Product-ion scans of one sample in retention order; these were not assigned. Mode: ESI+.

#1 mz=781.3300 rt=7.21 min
strong (>30%): 367.065 667.215 723.278
medium (5-30%): 101.900 200.013 317.272 325.000 365.996 423.126 437.143 520.055 619.659
weak (<5%): 104.921 121.127 353.101 389.418

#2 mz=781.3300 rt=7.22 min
strong (>30%): 723.246
medium (5-30%): 721.339 738.464 763.323 764.585
weak (<5%): 639.488 651.437 696.179 699.443 736.693 737.388 745.483

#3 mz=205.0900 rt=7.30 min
strong (>30%): 135.137 149.058 163.202 177.147 187.206
medium (5-30%): 121.090 123.148 137.012 147.181 161.116 164.042
weak (<5%): 79.073 118.013 134.111 143.151 160.027 201.169

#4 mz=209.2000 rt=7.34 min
strong (>30%): 182.133 191.138
medium (5-30%): 113.147 121.109 135.108 149.070 151.091 152.194 153.139 163.141 166.133 167.157 181.109 192.233
weak (<5%): 110.913 123.161 125.097 173.187

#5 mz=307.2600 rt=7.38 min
strong (>30%): 289.245
medium (5-30%): 271.254
weak (<5%): 247.215

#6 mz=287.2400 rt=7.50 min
strong (>30%): 259.247 269.208
medium (5-30%): 163.123 177.135 213.161 215.160 229.160 231.166 243.202
weak (<5%): 109.058 149.149 161.140 173.199 175.182 187.161 189.130 199.125 201.186 203.169 217.138 227.168 245.236

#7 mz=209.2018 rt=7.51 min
strong (>30%): 191.211
medium (5-30%): 113.117 121.143 123.142 139.112 149.064 151.193 152.131 167.162 192.216
weak (<5%): 109.132 125.111 165.175 190.017

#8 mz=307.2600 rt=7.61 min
strong (>30%): 289.236
medium (5-30%): 271.239
weak (<5%): 149.150 247.224 289.856

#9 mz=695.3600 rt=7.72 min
strong (>30%): 637.371 686.695 687.583
medium (5-30%): 463.418 626.253 635.589 638.380 651.307 656.731 657.662 658.786 659.512 660.609 677.536 678.506 679.424 688.468
weak (<5%): 607.530 634.835 639.347 652.548 663.589

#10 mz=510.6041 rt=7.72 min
strong (>30%): 163.118 164.124 191.090 192.097 193.103 210.130
medium (5-30%): 133.085 162.111
weak (<5%): 134.091 136.107 150.086 184.074 192.118 192.123 209.123 211.134

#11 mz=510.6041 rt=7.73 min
strong (>30%): 192.088 210.130 464.568 492.566
medium (5-30%): 163.103 191.078 193.064 209.220 211.083 490.728 493.340
weak (<5%): 150.058 162.147 164.080 184.068

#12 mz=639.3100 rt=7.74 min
strong (>30%): 583.251
medium (5-30%): 393.088 394.091 395.093 526.185 527.188 582.249 639.314
weak (<5%): 337.025 338.029 339.029 470.122 471.124 525.179

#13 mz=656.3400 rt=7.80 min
strong (>30%): 639.332
medium (5-30%): 600.355 638.701
weak (<5%): 506.255 599.315

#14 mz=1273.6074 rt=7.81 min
strong (>30%): 581.246
medium (5-30%): 337.031 393.088 469.098 525.181 637.307
weak (<5%): 196.130 230.238 298.924 391.661 398.760 468.394 673.707 926.065

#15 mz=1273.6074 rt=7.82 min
strong (>30%): 581.272 637.362
medium (5-30%): 525.206

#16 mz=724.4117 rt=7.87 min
strong (>30%): 416.188 509.479 581.641 637.480 638.387 668.240 675.622 692.657 694.755 706.550 707.616
medium (5-30%): 330.091 341.189 357.231 438.357 477.102 513.380 648.467 659.562 680.503 689.006 691.276

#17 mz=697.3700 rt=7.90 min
strong (>30%): 637.314 659.346
medium (5-30%): 625.902 638.293 660.371 688.294 689.032
weak (<5%): 667.214 679.609

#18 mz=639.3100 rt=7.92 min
strong (>30%): 527.188 583.251
medium (5-30%): 394.092 395.093 526.186 582.249 639.315
weak (<5%): 337.026 338.029 393.089 471.124 525.181

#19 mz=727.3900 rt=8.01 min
strong (>30%): 613.272 669.335
medium (5-30%): 369.183 557.206 727.388
weak (<5%): 670.342

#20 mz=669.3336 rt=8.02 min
strong (>30%): 313.122 369.185 557.209 613.273 669.336
medium (5-30%): 181.027 245.095 283.111 370.188 614.277
weak (<5%): 189.032 227.048 339.174 353.190 383.200 501.147 558.212

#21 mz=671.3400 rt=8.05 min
strong (>30%): 181.027 313.122 369.185 370.188 371.190 558.213 614.276 615.278
medium (5-30%): 182.031 245.095 246.098 283.111 284.114 314.125 315.127 557.209 559.215 613.272 671.341
weak (<5%): 189.032 227.048 502.150

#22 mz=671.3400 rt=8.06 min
strong (>30%): 613.794 614.403
medium (5-30%): 370.281 558.302 615.156
weak (<5%): 369.279 557.404 671.347

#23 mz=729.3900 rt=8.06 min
strong (>30%): 614.275 670.338 671.341
medium (5-30%): 313.122 369.184 370.188 557.208 558.215 613.271 615.276 669.333
weak (<5%): 126.115 228.154 250.723 331.365 358.704 371.189 385.223 559.222 594.963 595.349 609.422

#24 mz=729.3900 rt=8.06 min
strong (>30%): 670.365
medium (5-30%): 669.408 671.323

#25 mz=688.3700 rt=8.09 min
strong (>30%): 184.074
medium (5-30%): 119.112 156.179 168.810 242.832 273.029 351.155 389.329 391.764 514.253 544.113 557.189 559.175 630.285

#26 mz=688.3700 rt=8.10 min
strong (>30%): 671.432
weak (<5%): 670.436

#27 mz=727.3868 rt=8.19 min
strong (>30%): 369.184 613.272 669.335
medium (5-30%): 557.209
weak (<5%): 92.886 97.984 102.043 102.909 169.935 234.770 328.364 375.321 595.192 635.698 686.085

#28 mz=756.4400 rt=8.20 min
strong (>30%): 613.271 669.337
medium (5-30%): 115.027 117.030 133.086 156.884 166.004 202.209 327.077 330.185 363.822 369.184 385.927 557.193 558.200 620.589 659.022 756.449

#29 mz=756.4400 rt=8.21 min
strong (>30%): 669.399
medium (5-30%): 747.320
weak (<5%): 681.623 737.702 738.821 739.498 748.082

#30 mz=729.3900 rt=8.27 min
strong (>30%): 669.427 670.443 671.417
medium (5-30%): 710.752 711.548 712.535
weak (<5%): 339.230 439.302 485.351 579.424 599.387 635.543 641.313 644.077 645.238 647.401 653.562 655.306 672.157 685.308 693.513 697.587

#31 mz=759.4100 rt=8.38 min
strong (>30%): 401.211 701.361
medium (5-30%): 241.064 245.095 371.200
weak (<5%): 184.075 301.157 645.298

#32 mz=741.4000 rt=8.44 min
strong (>30%): 683.350
medium (5-30%): 369.185 627.286
weak (<5%): 571.226 599.255

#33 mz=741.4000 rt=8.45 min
strong (>30%): 683.407

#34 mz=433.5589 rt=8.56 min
strong (>30%): 133.084
weak (<5%): 114.067 133.106

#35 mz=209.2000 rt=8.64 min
strong (>30%): 191.093 209.200
medium (5-30%): 139.125 149.020 151.130 152.167 163.174 182.215 192.165
weak (<5%): 109.056 113.120 121.055 123.081 125.105 135.104 140.103 173.210 206.194

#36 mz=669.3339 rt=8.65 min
strong (>30%): 313.121 369.184 557.208 613.272 669.335
medium (5-30%): 181.027 245.095 283.111
weak (<5%): 189.032 227.048 339.174 353.189 383.200 501.146

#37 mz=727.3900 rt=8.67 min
strong (>30%): 669.319
medium (5-30%): 335.234 427.179 555.230 577.219 613.329 639.268 665.506 666.887 667.527 671.349 702.085 709.322 710.402
weak (<5%): 397.474 401.080 518.825 621.527 628.977 690.624 691.489 712.217

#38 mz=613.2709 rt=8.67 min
strong (>30%): 313.122 557.209
medium (5-30%): 181.027 189.032 227.048 245.095 283.111 369.185 501.147 613.273
weak (<5%): 175.017 239.048 241.064 257.059 297.127 327.138 558.210

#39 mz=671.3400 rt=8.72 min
strong (>30%): 369.184 370.188 371.190 558.212 559.215 614.275 615.278 671.341
medium (5-30%): 181.027 182.030 245.095 246.098 283.111 284.114 313.121 314.125 315.127 557.209 613.270
weak (<5%): 189.032 384.203 502.149

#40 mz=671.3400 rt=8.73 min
strong (>30%): 614.344 615.211
medium (5-30%): 370.204 558.232 613.448
weak (<5%): 369.222 559.239

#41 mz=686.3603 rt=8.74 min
strong (>30%): 669.574
medium (5-30%): 431.141 459.260 468.491 496.275 498.210 549.514 558.122 571.637 572.977 601.312 609.349 626.548 627.434 628.470 629.304 630.348 640.499 651.479 654.431 667.602 668.381

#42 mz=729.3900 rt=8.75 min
strong (>30%): 669.322 670.366 671.344
medium (5-30%): 613.326 614.303 710.823 711.555
weak (<5%): 267.212 473.197 513.423 593.486 600.764 615.741 640.591 644.411 654.494 672.318 685.264 692.424 693.355 709.620 712.594

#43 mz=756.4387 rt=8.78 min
strong (>30%): 669.382
medium (5-30%): 613.390 670.342 671.443 696.469 697.426 698.446 707.746 713.577 721.591 737.276 738.499 739.538
weak (<5%): 499.173 538.417 565.357 662.634 692.667 693.594 695.432 720.555 747.496

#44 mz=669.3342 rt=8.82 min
strong (>30%): 313.121 369.185 557.209 613.272 669.335
medium (5-30%): 181.027 245.095 283.111
weak (<5%): 189.032 227.048 339.174 353.190 383.200 501.146

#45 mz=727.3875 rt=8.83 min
strong (>30%): 669.463
medium (5-30%): 253.274 264.938 369.195 372.274 409.111 433.399 446.441 451.342 471.152 493.458 575.426 595.530 603.613 623.614 651.494 653.677 660.663 667.562 691.533 697.832 709.508

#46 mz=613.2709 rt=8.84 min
strong (>30%): 313.122 557.209 613.272
medium (5-30%): 181.027 227.048 245.095 283.111 369.185 501.147
weak (<5%): 189.032 239.048 257.059 297.127 327.138

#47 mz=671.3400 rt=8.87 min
strong (>30%): 369.184 370.188 371.190 558.212 559.214 614.275 615.277 671.333
medium (5-30%): 181.027 283.110 313.121 314.124 315.127
weak (<5%): 182.030 190.035 227.048 231.081 245.095 284.114 502.153 557.202 613.270

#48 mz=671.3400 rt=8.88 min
strong (>30%): 614.358 615.316
medium (5-30%): 370.187 613.326
weak (<5%): 369.195 371.182 558.268 559.261 653.570 654.524

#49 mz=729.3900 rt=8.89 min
strong (>30%): 669.452 670.463 671.433 711.491
medium (5-30%): 367.178 473.220 541.277 579.573 580.405 599.367 643.521 644.366 647.396 653.426 655.607 666.069 668.463 685.282 693.599 697.602 710.716 712.483

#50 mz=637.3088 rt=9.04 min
strong (>30%): 353.189 525.174 581.231 581.299
medium (5-30%): 165.032 241.064 297.126 337.025 393.088 469.117 525.237
weak (<5%): 147.118 229.100 239.085

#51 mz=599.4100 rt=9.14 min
strong (>30%): 219.175 220.178 221.182
medium (5-30%): 133.087 146.983 181.083 201.936 255.235 345.317 353.187 539.315 540.933 543.195 566.395 581.447
weak (<5%): 191.839 192.187 200.149 465.220 519.671 530.220

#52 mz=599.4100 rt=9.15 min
strong (>30%): 219.173 220.156 221.128 581.635 582.433
medium (5-30%): 525.110 526.225 539.288 543.220 580.873
weak (<5%): 204.184 469.317 536.174 540.434 541.339 555.327 566.456

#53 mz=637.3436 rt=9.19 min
strong (>30%): 353.190 581.290 637.346
medium (5-30%): 165.032 241.064 297.127 393.089 525.163 525.229 581.214
weak (<5%): 229.100 239.085 337.025

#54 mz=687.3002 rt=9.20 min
strong (>30%): 387.152 575.177 631.239
medium (5-30%): 198.994 331.088 388.155 519.114 576.180 632.244 687.303
weak (<5%): 147.118 239.048 245.096 275.025 332.092 520.116

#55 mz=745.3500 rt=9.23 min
strong (>30%): 615.424 684.832 685.466 701.562 702.648 707.076 726.964 727.714 728.721
medium (5-30%): 455.128 483.335 487.420 529.139 575.167 599.436 646.807 659.556 660.432 682.549 686.822 689.205 700.662

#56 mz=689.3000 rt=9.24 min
strong (>30%): 389.148 577.173 632.242 633.236
medium (5-30%): 198.993 200.990 331.087 332.091 333.085 387.151 388.154 520.115 521.110 575.176 576.179 689.300
weak (<5%): 147.117 199.997 239.048 245.095 519.112 631.236

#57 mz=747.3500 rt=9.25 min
strong (>30%): 687.380 688.445 729.466 730.421
medium (5-30%): 440.347 505.281 547.102 557.465 647.065 662.460 669.607 673.633 686.230 703.774 708.600 711.457 719.682 728.709 739.128
weak (<5%): 531.195 591.383 671.470

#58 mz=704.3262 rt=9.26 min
strong (>30%): 687.388
medium (5-30%): 686.766
weak (<5%): 545.287 631.339 644.396 645.433 695.377 696.204

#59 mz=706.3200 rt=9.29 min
strong (>30%): 689.403
medium (5-30%): 577.438 646.506 688.774
weak (<5%): 533.592 576.603 587.781 606.190 615.061 621.252 632.648 633.560 641.100 643.449 645.396 647.664 649.445 650.422 663.047 671.311 675.382 687.596

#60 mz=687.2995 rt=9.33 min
strong (>30%): 387.151 575.176 631.238
medium (5-30%): 198.993 331.087 519.113 687.302
weak (<5%): 239.048

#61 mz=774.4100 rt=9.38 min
strong (>30%): 637.586 689.277 697.596 756.465 757.704
medium (5-30%): 517.755 585.767 623.504 641.629 656.209 673.697 687.686 692.239 696.667 700.629 701.673 705.459 714.290 715.066 716.210 736.220 739.329

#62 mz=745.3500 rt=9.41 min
strong (>30%): 685.385 727.575 728.624
medium (5-30%): 595.240 615.411 659.564 660.330 661.151 671.547 686.399 687.453 701.462 707.008 709.534 726.940
weak (<5%): 311.281 353.292 597.281 670.603 699.554 713.639 729.896

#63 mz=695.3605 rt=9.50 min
strong (>30%): 184.067
medium (5-30%): 185.162 321.151 365.054 457.169 610.314 621.463 635.391 636.817 637.462 639.432 649.966 651.364 656.921 676.978 677.583
weak (<5%): 415.266 509.288 565.339 575.777 587.618 597.637

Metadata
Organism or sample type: Homo sapiens
MS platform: LTQ Velos ETD
Preparation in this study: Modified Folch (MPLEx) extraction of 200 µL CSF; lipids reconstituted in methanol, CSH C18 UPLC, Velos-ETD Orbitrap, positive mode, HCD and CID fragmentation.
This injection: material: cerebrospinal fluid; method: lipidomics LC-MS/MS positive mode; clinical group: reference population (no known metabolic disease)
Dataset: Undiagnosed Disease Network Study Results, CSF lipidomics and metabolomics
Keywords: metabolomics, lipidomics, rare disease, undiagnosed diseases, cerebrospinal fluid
